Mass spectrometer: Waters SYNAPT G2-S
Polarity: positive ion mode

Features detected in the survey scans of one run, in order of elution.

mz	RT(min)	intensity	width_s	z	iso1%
345.1675	0.30	4.4e2	29	-	-
294.2037	0.44	9.0e2	41	-	-
701.3957	0.44	6.1e2	29	-	-
839.6402	0.52	6.5e2	44	-	-
685.4276	0.58	6.1e2	20	-	-
363.3071	0.58	3.2e2	20	-	-
443.2183	0.58	3.0e2	52	-	-
701.4141	0.64	9.9e2	52	-	-
326.9657	0.64	4.7e2	29	-	-
417.0323	0.64	4.1e2	29	-	-
138.0914	0.72	7.2e2	54	-	-
333.1634	0.72	6.2e2	57	-	-
376.3563	0.72	5.9e2	41	-	-
842.6586	0.72	4.9e2	49	-	-
428.3701	0.72	4.3e2	32	-	-
226.1425	0.72	4.3e2	49	-	-
732.5411	0.72	4.2e2	29	-	-
810.7519	0.72	4.0e2	25	-	-
828.6534	0.72	3.9e2	41	-	-
838.2278	0.72	3.5e2	37	-	-
752.2430	0.72	3.5e2	32	-	-
207.1842	0.72	3.2e2	24	-	-
817.6525	0.78	1.3e3	54	-	-
787.5803	0.78	6.2e2	32	-	-
614.1862	0.78	5.5e2	45	-	-
325.1872	0.78	5.2e2	25	-	-
822.7481	0.78	4.6e2	36	-	-
283.1754	0.78	4.4e2	25	-	-
734.5337	0.78	4.3e2	37	-	-
761.5654	0.78	4.1e2	32	-	-
380.2919	0.78	3.9e2	33	-	-
843.6883	0.86	1.0e3	45	-	-
640.5838	0.86	6.6e2	62	-	-
297.2170	0.86	4.6e2	37	-	-
803.6623	0.86	4.5e2	44	-	-
750.5546	0.92	6.4e2	52	-	-
509.3586	0.92	5.9e2	29	-	-
632.1121	0.92	4.9e2	54	-	-
331.1492	0.92	4.0e2	20	-	-
773.5809	0.92	4.0e2	25	-	-
195.1145	0.92	3.9e2	32	-	-
461.1969	1.00	5.2e2	57	-	-
244.7858	1.00	4.2e2	29	-	-
753.2352	1.00	3.0e2	25	-	-
497.2385	1.06	1.1e3	33	-	-
158.1534	1.06	4.3e2	29	-	-
251.0460	1.20	1.4e3	29	-	-
780.1349	1.20	7.4e2	29	-	-
811.5860	1.20	5.0e2	25	-	-
284.2933	1.26	1.2e3	37	-	-
195.1214	1.26	6.7e2	34	-	-
363.3100	1.34	1.4e3	17	-	-
479.2776	1.34	1.3e3	29	-	-
561.3669	1.34	1.3e3	41	-	-
118.0652	1.34	1.1e3	46	-	-
429.2965	1.34	8.1e2	54	-	-
473.3203	1.34	7.6e2	46	-	-
234.1857	1.34	6.7e2	21	-	-
635.4121	1.34	5.8e2	66	-	-
603.5243	1.34	5.7e2	58	-	-
330.2998	1.40	1.4e3	16	-	-
649.4250	1.40	1.1e3	22	-	-
320.7159	1.40	6.2e2	90	-	-
735.5178	1.40	6.0e2	29	-	-
635.4027	1.40	5.6e2	24	-	-
237.0789	1.40	4.5e2	66	-	-
230.1494	1.48	7.4e2	37	-	-
708.1257	1.54	8.6e2	54	-	-
341.3513	1.54	8.4e2	90	-	-
763.2043	1.54	6.3e2	24	-	-
813.6044	1.54	6.2e2	86	-	-
461.1947	1.54	4.8e2	61	-	-
441.2968	1.60	1.1e3	71	-	-
374.3419	1.60	9.2e2	29	-	-
365.1329	1.60	5.4e2	46	-	-
233.1613	1.60	5.0e2	29	-	-
242.2830	1.68	9.9e2	33	-	-
509.3551	1.68	6.0e2	36	-	-
811.6035	1.68	4.4e2	29	-	-
786.5947	1.74	1.3e3	41	-	-
138.0909	1.74	1.2e3	32	-	-
760.5759	1.74	1.1e3	34	-	-
685.4368	1.74	9.9e2	32	-	-
668.6132	1.74	9.8e2	123	-	-
206.1181	1.74	8.1e2	37	-	-
809.5683	1.74	6.4e2	41	-	-
175.1454	1.74	5.2e2	70	-	-
177.1115	1.82	1.3e3	29	-	-
323.1930	1.82	1.1e3	36	-	-
292.1903	1.82	8.6e2	32	-	-
762.2263	1.82	7.7e2	29	-	-
170.1285	1.82	7.3e2	69	-	-
250.1917	1.82	6.6e2	66	-	-
496.2658	1.82	5.8e2	22	-	-
832.6942	1.82	5.3e2	79	-	-
188.1271	1.82	5.1e2	24	-	-
170.1649	1.88	1.4e3	61	-	-
268.1631	1.88	1.3e3	12	-	-
308.2166	1.88	1.1e3	29	-	-
189.1332	1.88	9.9e2	20	-	-
376.9307	1.88	8.9e2	41	-	-
278.9524	1.88	6.9e2	44	-	-
294.9280	1.88	6.5e2	49	-	-
184.0899	1.88	5.7e2	41	-	-
379.1383	1.88	4.0e2	41	-	-
322.2115	1.97	1.3e3	49	-	-
845.6821	1.97	9.0e2	37	-	-
190.1434	1.97	6.1e2	74	-	-
828.6564	1.97	6.0e2	54	-	-
787.5834	1.97	5.4e2	32	-	-
841.6504	1.97	5.2e2	20	-	-
126.0215	1.97	3.9e2	77	-	-
129.1022	1.97	3.5e2	33	-	-
789.6389	2.02	9.3e2	42	-	-
830.6738	2.02	9.1e2	74	-	-
815.6284	2.02	5.3e2	20	-	-
212.1654	2.02	4.9e2	24	-	-
225.1584	2.02	4.0e2	25	-	-
787.6146	2.08	7.7e2	34	-	-
398.4086	2.08	5.9e2	17	-	-
717.5087	2.08	4.6e2	42	-	-
331.1506	2.08	4.0e2	40	-	-
120.1015	2.08	4.0e2	29	-	-
813.6391	2.16	6.9e2	32	-	-
607.3829	2.16	6.0e2	49	-	-
703.4124	2.16	5.8e2	25	-	-
426.1356	2.16	5.7e2	40	-	-
457.2647	2.16	5.6e2	24	-	-
838.6088	2.16	4.1e2	33	-	-
180.1026	2.16	2.6e2	32	-	-
763.2249	2.22	7.5e2	29	-	-
846.6908	2.22	7.3e2	54	-	-
761.5800	2.22	6.3e2	40	-	-
810.7544	2.22	5.1e2	20	-	-
551.3251	2.22	4.4e2	45	-	-
241.2708	2.22	4.2e2	25	-	-
832.6690	2.22	4.2e2	37	-	-
773.6018	2.22	3.5e2	25	-	-
387.1787	2.22	2.7e2	20	-	-
323.1965	2.30	8.5e2	45	-	-
153.1386	2.30	6.3e2	81	-	-
415.2502	2.30	6.3e2	29	-	-
489.0516	2.30	5.1e2	79	-	-
814.6167	2.30	5.0e2	66	-	-
428.3722	2.30	5.0e2	81	-	-
431.3911	2.30	4.8e2	45	-	-
839.6114	2.30	4.7e2	90	-	-
705.4966	2.30	4.2e2	33	-	-
264.1946	2.30	4.2e2	49	-	-
655.3773	2.30	3.2e2	33	-	-
319.1151	2.30	2.9e2	24	-	-
402.3561	2.36	1.3e3	245	-	-
462.2641	2.36	1.1e3	15	-	-
710.1981	2.36	7.2e2	86	-	-
605.3980	2.36	6.0e2	77	-	-
283.1743	2.36	5.2e2	33	-	-
505.1033	2.36	5.1e2	57	-	-
719.5126	2.36	4.7e2	41	-	-
552.6338	2.36	4.6e2	40	-	-
802.6380	2.36	4.5e2	126	-	-
678.4740	2.36	4.0e2	42	-	-
585.2804	2.44	9.3e2	24	-	-
259.2820	2.44	6.4e2	103	-	-
837.6150	2.44	6.3e2	45	-	-
833.6828	2.44	5.4e2	172	-	-
315.1777	2.44	5.1e2	99	-	-
693.1730	2.44	5.0e2	111	-	-
256.2623	2.44	5.0e2	57	-	-
162.9000	2.44	4.3e2	32	-	-
751.5593	2.50	1.2e3	41	-	-
824.7661	2.50	4.1e2	73	-	-
608.3813	2.56	9.7e2	15	-	-
818.6637	2.56	9.3e2	66	-	-
495.2625	2.56	7.1e2	82	-	-
847.6983	2.56	6.7e2	82	-	-
241.2736	2.56	6.3e2	29	-	-
322.7131	2.56	5.9e2	118	-	-
144.9274	2.56	5.9e2	147	-	-
822.7529	2.56	5.6e2	32	-	-
720.5191	2.56	3.6e2	42	-	-
400.9813	2.56	3.6e2	40	-	-
327.3809	2.64	8.0e2	266	-	-
213.8469	2.64	6.0e2	131	-	-
179.0350	2.64	4.6e2	77	-	-
363.3085	2.64	4.4e2	45	-	-
459.2768	2.64	3.6e2	54	-	-
220.1708	2.64	3.5e2	24	-	-
831.6277	2.64	3.5e2	32	-	-
452.6070	2.64	3.4e2	36	-	-
801.6353	2.70	9.6e2	106	-	-
830.6628	2.70	9.2e2	86	-	-
815.6309	2.70	8.4e2	45	-	-
841.6782	2.70	8.1e2	54	1	73
233.1626	2.70	5.0e2	79	-	-
322.1325	2.70	4.9e2	86	-	-
271.1504	2.70	4.8e2	66	-	-
298.3463	2.70	4.3e2	74	-	-
649.4341	2.70	4.3e2	40	-	-
775.6050	2.70	4.2e2	40	-	-
324.9867	2.70	4.1e2	29	-	-
369.4262	2.70	4.1e2	57	-	-
379.1329	2.70	3.6e2	61	-	-
427.3878	2.70	3.6e2	29	-	-
703.5020	2.78	5.3e2	45	-	-
790.5907	2.78	4.9e2	118	-	-
733.5263	2.78	4.9e2	40	-	-
796.7363	2.78	4.8e2	78	-	-
635.4122	2.78	4.5e2	110	-	-
805.4148	2.78	4.3e2	29	-	-
102.9688	2.78	4.1e2	37	-	-
372.6565	2.78	3.9e2	37	-	-
458.2719	2.78	3.9e2	33	-	-
278.1071	2.78	3.8e2	32	-	-
717.5208	2.78	3.8e2	32	-	-
237.0789	2.78	2.9e2	17	-	-
706.1364	2.84	1.1e3	61	-	-
223.2163	2.84	6.8e2	94	-	-
829.6792	2.84	6.5e2	54	-	-
294.9280	2.84	4.9e2	229	-	-
732.5435	2.84	4.7e2	37	-	-
357.2394	2.84	4.7e2	130	-	-
848.7621	2.84	3.6e2	45	-	-
825.7703	2.84	3.0e2	42	-	-
347.3133	2.92	6.3e2	57	-	-
787.6162	2.92	6.2e2	40	-	-
665.4599	2.92	5.5e2	106	-	-
539.1597	2.92	5.4e2	123	-	-
503.3324	2.92	4.5e2	69	-	-
358.0676	2.92	4.5e2	54	-	-
227.2005	2.92	4.4e2	61	-	-
236.1652	2.92	3.7e2	54	-	-
195.1229	2.92	3.0e2	33	-	-
841.6569	2.98	1.3e3	66	-	-
305.1546	2.98	8.9e2	52	-	-
382.2495	2.98	8.1e2	32	-	-
230.1512	2.98	7.5e2	176	-	-
283.0475	2.98	6.9e2	183	-	-
210.1850	2.98	6.7e2	123	-	-
577.5146	2.98	4.1e2	74	-	-
829.6546	3.04	1.2e3	49	-	-
643.2380	3.04	7.6e2	99	-	-
786.6028	3.04	6.4e2	98	-	-
365.2763	3.04	6.3e2	54	-	-
393.2050	3.04	5.6e2	15	-	-
343.0142	3.04	5.4e2	77	-	-
746.5458	3.04	4.9e2	57	-	-
473.3180	3.04	4.8e2	29	-	-
313.3211	3.04	4.8e2	106	-	-
731.5262	3.04	4.4e2	103	-	-
840.6175	3.04	4.2e2	32	-	-
517.3490	3.04	3.8e2	32	-	-
360.9567	3.04	3.6e2	24	-	-
129.1022	3.04	3.5e2	49	-	-
246.1249	3.12	7.1e2	165	-	-
814.6322	3.12	6.2e2	99	-	-
629.3099	3.12	6.1e2	74	-	-
804.6457	3.12	5.7e2	29	-	-
773.5797	3.12	5.5e2	98	-	-
225.1960	3.12	5.0e2	57	-	-
278.9528	3.12	4.9e2	40	-	-
459.3060	3.12	4.6e2	82	-	-
839.6481	3.12	4.6e2	86	-	-
819.6666	3.12	4.3e2	52	-	-
292.1902	3.12	3.7e2	52	-	-
764.2177	3.12	3.7e2	29	-	-
144.9817	3.12	3.2e2	17	-	-
335.1247	3.18	1.2e3	135	-	-
837.6066	3.18	6.2e2	147	-	-
227.1840	3.18	6.2e2	44	-	-
703.4131	3.18	5.6e2	106	-	-
696.6458	3.18	5.4e2	229	-	-
176.1069	3.18	5.4e2	273	-	-
702.4192	3.18	4.7e2	49	-	-
207.1846	3.18	4.6e2	73	-	-
240.9865	3.18	4.2e2	52	-	-
802.6261	3.18	4.0e2	37	-	-
475.1513	3.18	3.5e2	40	-	-
182.1901	3.18	3.3e2	54	-	-
556.4375	3.18	3.3e2	29	-	-
345.1373	3.18	3.1e2	52	-	-
762.5642	3.18	3.0e2	24	-	-
371.2285	3.26	8.8e2	52	-	-
803.6593	3.26	7.6e2	33	-	-
262.7577	3.26	4.8e2	110	-	-
693.4486	3.26	4.6e2	32	-	-
347.7339	3.26	4.1e2	37	-	-
162.8993	3.26	3.7e2	40	-	-
810.7479	3.26	3.5e2	32	-	-
632.1121	3.26	3.3e2	54	-	-
816.6530	3.31	1.1e3	29	-	-
116.8911	3.31	4.8e2	119	-	-
336.6894	3.31	4.6e2	99	-	-
459.2692	3.31	4.5e2	29	-	-
234.1846	3.31	4.4e2	52	-	-
289.7771	3.31	4.4e2	32	-	-
817.6786	3.31	4.2e2	37	-	-
591.3819	3.31	3.9e2	73	-	-
136.0619	3.31	3.6e2	42	-	-
340.3935	3.31	3.4e2	24	-	-
607.3890	3.40	7.7e2	176	-	-
708.1257	3.40	7.0e2	151	-	-
158.0125	3.40	6.8e2	151	-	-
689.1940	3.40	6.8e2	165	-	-
101.9498	3.40	5.5e2	138	-	-
318.2792	3.40	4.7e2	66	-	-
318.7185	3.40	4.5e2	106	-	-
421.2302	3.40	3.9e2	52	-	-
105.9538	3.40	3.8e2	57	-	-
454.6036	3.40	3.7e2	62	-	-
815.6145	3.40	3.6e2	66	-	-
483.2184	3.45	5.9e2	123	-	-
773.5944	3.45	5.5e2	57	-	-
125.1073	3.45	5.4e2	168	-	-
796.7362	3.45	4.6e2	103	-	-
405.2242	3.45	4.5e2	86	-	-
549.4839	3.45	3.9e2	70	-	-
347.3097	3.45	3.7e2	33	-	-
389.1926	3.45	3.2e2	45	-	-
846.7045	3.51	9.6e2	70	-	-
780.1372	3.51	9.1e2	54	-	-
533.3432	3.51	7.1e2	57	-	-
537.4849	3.51	6.3e2	298	-	-
430.0898	3.51	6.1e2	37	-	-
816.6237	3.51	5.8e2	57	-	-
328.2108	3.51	5.3e2	54	-	-
244.7867	3.51	4.7e2	89	-	-
824.7634	3.51	4.4e2	41	-	-
457.2631	3.51	4.1e2	41	-	-
776.5726	3.51	4.1e2	32	-	-
125.0258	3.51	4.1e2	98	-	-
278.1088	3.51	3.8e2	41	-	-
581.3179	3.59	6.8e2	106	-	-
837.2428	3.59	6.1e2	49	-	-
822.7455	3.59	5.5e2	123	-	-
717.3650	3.59	5.2e2	45	-	-
327.0775	3.59	5.1e2	160	-	-
158.1533	3.59	4.9e2	54	-	-
753.4687	3.59	4.6e2	86	-	-
186.1854	3.59	4.4e2	94	-	-
761.6067	3.59	4.2e2	49	-	-
345.1615	3.59	3.9e2	42	-	-
732.5335	3.59	3.5e2	41	-	-
223.0630	3.59	3.1e2	57	-	-
752.2332	3.65	1.3e3	123	-	-
294.2082	3.65	7.4e2	37	-	-
816.6404	3.65	6.7e2	123	-	-
320.7155	3.65	6.3e2	140	-	-
631.1093	3.65	5.7e2	103	-	-
811.5807	3.65	5.2e2	22	-	-
439.1869	3.65	4.9e2	33	-	-
812.5971	3.65	4.6e2	106	-	-
347.3154	3.65	4.5e2	61	-	-
693.4573	3.65	4.4e2	29	-	-
849.4469	3.65	4.1e2	57	-	-
260.7613	3.65	3.9e2	57	-	-
706.1362	3.73	1.1e3	22	1	44
251.0460	3.73	6.3e2	126	-	-
519.1364	3.73	5.6e2	135	-	-
320.2944	3.73	5.5e2	234	-	-
505.1028	3.73	4.7e2	44	-	-
761.5668	3.73	4.5e2	41	-	-
611.3526	3.73	3.6e2	20	-	-
509.3585	3.79	7.8e2	217	-	-
431.0856	3.79	7.4e2	155	-	-
814.6421	3.79	6.9e2	61	-	-
685.4376	3.79	6.4e2	131	-	-
759.5642	3.79	6.3e2	138	-	-
367.1566	3.79	5.5e2	62	-	-
297.2162	3.79	4.8e2	118	-	-
564.6055	3.79	4.3e2	33	-	-
270.3148	3.79	3.6e2	57	-	-
185.1647	3.87	7.5e2	24	-	-
226.1436	3.87	6.5e2	20	-	-
732.1338	3.87	6.2e2	246	-	-
608.3875	3.87	5.6e2	37	-	-
828.6486	3.87	5.3e2	29	-	-
246.7833	3.87	5.1e2	89	-	-
212.1644	3.87	5.0e2	123	-	-
360.9554	3.87	4.6e2	36	-	-
785.5922	3.87	4.6e2	24	-	-
351.1414	3.87	3.3e2	42	-	-
118.0654	3.87	3.0e2	29	-	-
414.2664	3.87	2.7e2	41	-	-
533.3397	3.93	7.7e2	102	-	-
845.7084	3.93	7.6e2	32	-	-
783.1455	3.93	6.5e2	77	-	-
459.2744	3.93	6.2e2	81	-	-
788.6238	3.93	5.9e2	41	-	-
689.2029	3.93	5.8e2	37	-	-
126.0219	3.93	4.3e2	66	-	-
248.1626	3.93	4.3e2	49	-	-
173.0790	3.93	4.1e2	36	-	-
393.3010	3.93	3.9e2	41	-	-
458.2735	3.93	3.6e2	61	-	-
211.1812	3.93	3.3e2	29	-	-
499.1508	3.99	1.2e3	77	-	-
184.1804	3.99	1.1e3	57	-	-
813.6331	3.99	7.6e2	103	-	-
237.0792	3.99	4.1e2	25	-	-
302.1949	4.07	1.1e3	37	-	-
